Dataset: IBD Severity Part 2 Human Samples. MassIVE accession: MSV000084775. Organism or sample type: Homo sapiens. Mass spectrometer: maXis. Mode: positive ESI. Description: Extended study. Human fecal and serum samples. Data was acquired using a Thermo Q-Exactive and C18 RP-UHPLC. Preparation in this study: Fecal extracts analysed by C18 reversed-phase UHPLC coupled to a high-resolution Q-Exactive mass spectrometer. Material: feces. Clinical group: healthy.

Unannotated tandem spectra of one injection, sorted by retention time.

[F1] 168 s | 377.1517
84.080  13%
124.009  6%
130.998  6%
134.059  10%
161.071  6%
172.084  16%
198.065  19%
200.080  9%
210.103  6%
216.077  10%
226.061  6%
240.135  10%
243.087  100%
244.092  12%
252.109  8%

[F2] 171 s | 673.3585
72.080  8%
143.118  4%
169.062  16%
171.111  14%
186.087  50%
187.092  7%
189.126  7%
201.125  6%
229.116  15%
257.124  100%
258.124  9%
270.115  6%
282.151  7%
300.154  19%
311.172  8%
315.133  8%
318.170  6%
321.149  5%
328.197  16%
356.197  31%
357.186  7%
386.165  6%
394.112  4%
396.194  4%
426.199  5%
457.239  14%
467.231  7%
468.217  5%
485.232  8%
486.263  5%
488.271  6%
497.232  6%
498.330  5%
542.254  5%
565.764  5%
673.361  8%

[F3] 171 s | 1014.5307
185.077  6%
504.244  14%
511.290  7%
663.166  5%
691.688  6%
757.378  9%
809.425  5%
814.404  17%
814.535  5%
815.415  5%
862.168  5%
972.351  5%
996.503  10%
1014.523  100%

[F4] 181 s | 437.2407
110.068  3%
129.103  4%
131.003  4%
156.076  4%
163.038  3%
166.062  3%
200.134  3%
243.129  4%
316.152  12%
317.159  6%
435.155  3%
437.235  100%

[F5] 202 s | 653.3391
86.095  6%
180.100  4%
200.132  3%
242.143  4%
263.091  3%
278.102  3%
307.131  6%
383.109  3%
427.204  4%
431.219  3%
522.173  3%
653.336  100%

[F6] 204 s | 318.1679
81.072  13%
86.095  15%
119.086  15%
124.075  15%
126.093  17%
180.102  100%
182.079  14%
188.069  45%
249.171  19%
253.087  14%
271.142  15%
284.138  31%
290.118  25%
301.114  17%

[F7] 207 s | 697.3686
130.085  6%
180.101  24%
182.098  6%
213.024  6%
225.128  9%
303.164  6%
305.182  8%
329.092  6%
352.674  6%
377.132  6%
391.132  6%
424.681  6%
548.673  7%
614.106  7%
622.021  7%
697.367  100%

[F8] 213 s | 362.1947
89.058  6%
116.075  5%
120.080  6%
155.081  4%
180.100  11%
249.153  4%
261.029  4%
283.088  5%
315.662  6%
354.062  5%
359.184  6%
359.686  6%
362.191  100%

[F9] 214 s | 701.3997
99.042  3%
120.086  3%
180.100  6%
236.971  3%
256.115  4%
287.154  3%
303.165  3%
361.099  4%
366.161  4%
389.173  3%
528.858  3%
593.025  3%
644.010  5%
698.285  3%
701.394  100%

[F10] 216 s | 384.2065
84.081  4%
89.062  3%
120.046  2%
124.074  2%
144.078  2%
165.052  2%
166.089  3%
180.101  8%
254.092  2%
260.127  3%
261.133  2%
280.161  2%
289.973  2%
316.108  2%
320.032  2%
381.193  4%
381.700  2%
384.203  100%

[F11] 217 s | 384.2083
84.079  8%
89.058  4%
126.090  3%
136.074  3%
158.119  3%
166.088  4%
168.101  6%
174.087  3%
179.113  4%
180.102  8%
193.088  3%
194.088  3%
210.092  3%
245.072  3%
260.129  7%
261.033  4%
265.079  3%
269.081  4%
283.068  3%
307.314  3%
307.707  3%
338.186  4%
347.174  3%
367.084  3%
381.195  4%
381.704  3%
382.275  5%
384.204  100%

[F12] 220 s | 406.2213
104.045  2%
130.067  2%
151.038  4%
151.062  2%
167.094  3%
168.102  3%
180.102  8%
206.118  4%
220.100  3%
222.112  2%
227.103  2%
277.119  2%
280.107  2%
293.083  2%
299.176  2%
334.913  2%
343.128  3%
361.144  4%
379.152  5%
386.189  2%
397.067  2%
403.228  2%
403.720  3%
404.212  3%
406.218  100%

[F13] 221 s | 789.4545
116.073  4%
133.085  6%
180.099  7%
288.940  3%
301.156  3%
305.189  9%
785.411  2%
789.444  100%

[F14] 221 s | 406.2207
111.050  6%
120.082  6%
127.038  7%
129.102  7%
130.087  6%
140.041  6%
180.103  35%
208.091  7%
211.107  9%
216.125  7%
224.094  7%
229.095  7%
271.098  12%
279.139  7%
340.994  6%
343.135  11%
344.220  6%
361.144  18%
362.148  11%
368.217  8%
379.148  12%
385.170  7%
387.238  8%
403.707  9%
404.226  6%
406.219  100%

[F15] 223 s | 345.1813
108.082  8%
124.079  9%
126.035  4%
146.057  9%
148.074  5%
154.069  6%
161.022  6%
180.103  20%
181.104  4%
202.083  8%
218.068  7%
236.055  4%
239.034  5%
254.069  4%
255.075  5%
256.092  6%
319.138  7%
327.167  100%
328.170  21%
345.178  10%

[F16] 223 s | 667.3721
157.105  3%
180.100  23%
181.103  4%
190.079  5%
303.169  7%
305.186  11%
327.167  33%
328.166  6%
345.177  100%
346.180  27%
348.101  3%
359.153  3%
361.176  4%
367.156  3%
368.138  3%
433.736  3%
487.062  3%
622.030  5%
624.046  3%
631.326  3%
647.313  3%
651.335  3%

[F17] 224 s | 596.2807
180.101  15%
181.103  2%
200.048  1%
214.067  1%
246.088  1%
274.085  3%
290.080  3%
291.086  1%
292.096  100%
293.099  14%
294.096  5%

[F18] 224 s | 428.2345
86.033  3%
120.078  3%
126.090  3%
129.099  3%
133.085  4%
166.050  3%
180.102  8%
249.076  3%
287.113  3%
301.125  3%
303.164  4%
304.086  3%
305.147  3%
349.202  3%
365.118  5%
365.144  4%
380.140  3%
383.116  5%
397.066  3%
425.229  6%
425.728  5%
426.222  8%
426.723  3%
428.230  100%

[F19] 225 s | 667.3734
110.072  3%
116.071  5%
180.102  18%
189.087  3%
190.082  6%
213.128  3%
274.105  3%
287.094  3%
293.191  3%
303.170  7%
303.226  4%
305.185  8%
327.171  18%
328.165  7%
345.177  100%
346.181  16%
361.150  8%
363.123  3%
365.107  4%
377.135  3%
380.151  4%
401.176  3%
439.244  4%
446.053  4%

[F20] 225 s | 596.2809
83.086  1%
180.101  15%
181.106  2%
200.048  1%
214.059  2%
215.050  2%
236.106  1%
244.072  1%
256.078  1%
258.105  2%
274.083  7%
290.080  4%
290.131  2%
291.082  1%
292.096  100%
293.098  11%
294.090  3%
306.187  1%
345.173  2%
347.170  1%
349.036  1%
379.158  2%
384.223  1%
395.125  1%
447.092  1%
471.267  1%
472.245  1%
472.339  2%
473.242  1%
555.337  1%

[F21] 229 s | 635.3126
86.097  5%
135.080  5%
180.102  21%
194.115  5%
220.095  5%
283.106  4%
293.188  4%
299.081  5%
305.184  5%
320.166  4%
343.164  100%
344.171  38%
345.172  5%
397.141  4%
432.156  4%
450.201  4%
469.258  16%
501.252  4%
510.235  8%
512.120  5%
512.235  9%
516.056  4%
619.289  5%
633.340  20%
635.306  17%

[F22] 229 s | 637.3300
180.102  3%
343.165  35%
344.172  100%
345.176  21%
346.178  3%
468.246  2%
469.256  23%
470.260  7%
471.260  1%
512.236  14%
513.242  5%
637.322  43%

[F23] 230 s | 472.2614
133.084  4%
166.089  6%
171.074  4%
173.123  3%
180.101  28%
181.104  4%
202.087  3%
305.183  5%
331.164  5%
332.113  3%
336.796  4%
344.147  3%
345.175  7%
347.174  11%
348.182  4%
350.117  6%
356.984  3%
365.191  3%
371.122  4%
376.091  3%
389.177  4%
390.181  3%
397.002  3%
414.252  3%
422.171  3%
436.136  4%
469.176  4%
469.249  13%
469.739  4%
470.195  4%
470.262  11%
472.258  100%

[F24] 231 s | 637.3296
180.101  4%
271.145  2%
343.165  35%
344.172  100%
345.176  20%
346.180  3%
396.222  1%
468.249  2%
469.257  20%
470.258  8%
471.266  1%
510.223  2%
512.241  11%
513.242  5%
514.247  1%
633.850  1%
634.339  1%
637.323  33%

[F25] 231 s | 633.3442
129.076  6%
180.101  22%
343.167  26%
344.172  54%
469.256  66%
470.274  6%
486.251  7%
510.217  9%
512.148  7%
512.239  29%
513.239  6%
522.399  6%
578.501  6%
586.709  6%
630.269  14%
630.332  22%
630.391  7%
630.827  12%
631.320  6%
633.340  100%

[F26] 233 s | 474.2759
130.086  2%
136.087  17%
137.086  3%
138.105  2%
156.077  2%
166.086  2%
168.102  3%
170.093  9%
173.098  1%
180.101  15%
182.092  100%
183.096  18%
189.025  1%
192.106  1%
240.148  1%
243.147  2%
272.140  3%
279.085  2%
317.064  1%
317.163  1%
325.021  2%
346.174  1%
347.171  2%
349.044  1%
451.041  1%
474.271  9%

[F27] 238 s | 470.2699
83.084  3%
86.096  2%
110.071  11%
111.078  2%
121.087  2%
124.076  1%
126.092  8%
130.086  1%
156.077  4%
157.080  1%
166.086  11%
180.100  13%
181.105  1%
194.080  5%
195.083  1%
199.182  1%
257.125  1%
258.142  1%
271.145  4%
272.152  3%
285.163  7%
286.164  2%
301.154  2%
330.102  1%
330.152  3%
331.157  1%
344.170  5%
345.182  100%
346.136  2%
346.184  26%
347.190  4%
422.299  3%
423.305  1%
424.318  1%
468.306  10%
470.265  40%

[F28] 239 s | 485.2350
83.086  4%
126.091  4%
134.093  3%
152.070  8%
165.056  4%
166.088  4%
178.094  3%
180.103  12%
193.061  3%
194.080  4%
233.087  3%
254.114  3%
282.108  3%
286.106  4%
315.068  3%
324.122  3%
327.165  2%
329.149  3%
342.135  5%
343.133  3%
360.144  100%
361.149  24%
440.200  3%
449.181  3%
455.053  3%

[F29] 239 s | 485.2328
83.085  9%
110.099  5%
118.072  5%
120.084  7%
126.090  10%
130.084  6%
135.042  5%
138.090  5%
157.059  6%
161.101  5%
168.100  10%
180.102  24%
246.973  4%
257.122  4%
268.073  5%
299.201  4%
308.161  4%
314.154  4%
323.335  4%
342.151  6%
345.155  13%
359.161  16%
360.145  100%
361.147  27%
362.147  7%
387.191  4%
421.698  5%
466.337  10%

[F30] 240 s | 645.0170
116.075  16%
129.101  20%
180.105  85%
181.102  27%
229.156  14%
294.185  17%
304.168  14%
305.185  20%
319.207  15%
327.169  28%
354.114  23%
442.171  15%
495.166  14%
537.257  14%
571.307  18%
582.266  18%
599.279  100%
599.335  15%
600.284  45%
601.299  59%
625.314  18%
631.307  14%
641.349  15%
642.392  18%
643.208  17%
643.246  33%
643.367  28%
645.012  66%

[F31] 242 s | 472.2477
82.063  1%
93.069  1%
96.080  1%
111.074  3%
124.076  8%
126.091  2%
138.091  1%
156.076  2%
166.086  3%
168.066  5%
169.069  1%
179.089  1%
180.102  100%
181.105  16%
182.105  2%
194.107  1%
205.091  1%
229.134  1%
232.098  2%
235.051  1%
303.169  11%
304.176  3%
305.173  2%
329.146  2%
345.189  1%
346.124  1%
347.160  13%
348.160  4%
469.307  2%
470.297  2%

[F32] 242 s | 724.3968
130.075  5%
275.166  6%
307.208  7%
317.131  6%
346.133  7%
365.210  7%
474.219  6%
501.168  5%
577.159  6%
599.308  33%
600.298  7%
624.850  6%
689.210  6%
721.372  9%
724.392  100%

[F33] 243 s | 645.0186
180.100  74%
181.105  15%
228.967  12%
303.167  17%
305.183  13%
350.167  12%
377.169  35%
378.181  15%
379.172  18%
403.147  12%
499.718  13%
502.256  100%
503.254  15%
599.287  70%
600.277  15%
609.329  24%
627.336  49%
642.272  13%
643.183  15%
643.250  18%
643.304  17%
645.014  19%

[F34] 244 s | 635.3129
70.065  3%
84.079  3%
86.095  3%
130.082  4%
180.100  9%
181.106  4%
285.121  3%
304.210  3%
313.138  3%
327.167  4%
343.130  22%
344.162  3%
452.252  3%
455.945  3%
470.250  3%
510.225  100%
510.576  3%
511.227  28%
512.199  4%
512.232  6%
513.219  3%
521.240  3%
541.223  3%
624.143  2%
632.291  4%
633.305  3%
635.310  34%

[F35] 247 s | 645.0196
180.103  100%
305.183  31%
338.168  17%
369.166  21%
397.180  18%
467.228  18%
484.250  21%
502.253  66%
503.262  38%
532.087  17%
543.263  19%
591.313  17%
595.360  19%
598.730  23%
607.300  20%
609.324  34%
615.227  17%
620.648  21%
625.298  20%
625.440  19%
627.332  26%
643.289  27%

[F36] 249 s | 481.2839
145.101  60%
159.117  51%
161.132  49%
171.117  47%
173.131  61%
185.133  46%
187.148  62%
197.131  33%
219.139  46%
223.146  32%
225.128  31%
227.142  37%
233.155  64%
237.162  43%
243.138  70%
245.153  47%
259.168  34%
265.160  35%
267.173  33%
273.186  57%
281.190  37%
297.221  46%
303.156  33%
309.185  51%
315.233  100%
323.201  47%
325.215  51%
327.195  46%
339.236  53%
345.206  35%
349.219  38%
357.241  37%
369.204  39%
375.256  53%
385.236  45%
403.249  35%

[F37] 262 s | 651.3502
180.100  2%
181.111  1%
182.117  4%
202.085  1%
220.064  2%
238.077  2%
247.182  1%
256.085  2%
257.083  1%
307.201  2%
327.168  2%
328.172  1%
329.181  4%
330.180  1%
345.149  22%
346.155  5%
347.093  1%
347.153  1%
351.161  1%
363.159  39%
364.163  7%
365.169  2%
367.151  1%
375.128  1%
381.169  47%
382.173  10%
383.176  1%
384.177  1%
385.168  1%
470.231  3%
496.203  1%
508.242  1%
526.262  4%
527.265  2%
528.259  1%
651.342  100%

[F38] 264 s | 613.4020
120.082  2%
122.097  5%
124.076  1%
126.091  3%
164.106  11%
180.101  25%
181.106  5%
182.116  95%
183.120  8%
184.120  3%
190.095  1%
220.137  1%
247.180  22%
248.181  6%
271.060  1%
289.190  6%
290.193  2%
291.199  1%
303.173  2%
304.173  3%
305.181  1%
307.125  1%
307.161  1%
307.201  100%
308.205  18%
309.205  2%
310.227  1%
313.151  1%
329.183  4%
345.146  1%
381.172  3%
435.120  1%
486.271  1%
487.206  1%
611.282  4%

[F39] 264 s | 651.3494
168.097  2%
180.099  12%
182.117  6%
202.085  4%
210.830  2%
220.067  3%
238.077  2%
241.130  2%
303.171  3%
307.197  3%
308.205  2%
313.151  2%
329.184  7%
345.150  19%
346.139  3%
347.159  4%
354.671  2%
357.188  2%
363.160  52%
364.163  9%
381.169  50%
382.135  2%
382.173  19%
415.651  2%
470.233  2%
471.230  2%
526.259  9%
527.274  2%
528.651  2%
564.171  3%
651.344  100%

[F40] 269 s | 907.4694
180.103  2%
303.171  1%
311.139  3%
313.151  1%
315.169  10%
428.253  9%
429.257  4%
436.219  4%
438.242  2%
439.242  1%
440.254  41%
441.258  14%
448.224  10%
547.290  14%
548.300  3%
549.303  4%
571.293  2%
572.298  2%
573.304  29%
574.309  6%
575.324  2%
599.293  1%
738.336  1%
738.386  7%
739.380  4%
740.408  1%
861.461  3%
862.426  1%
863.471  100%
864.476  47%
865.475  16%
866.479  2%
867.475  1%
874.298  1%
889.432  1%
907.458  5%
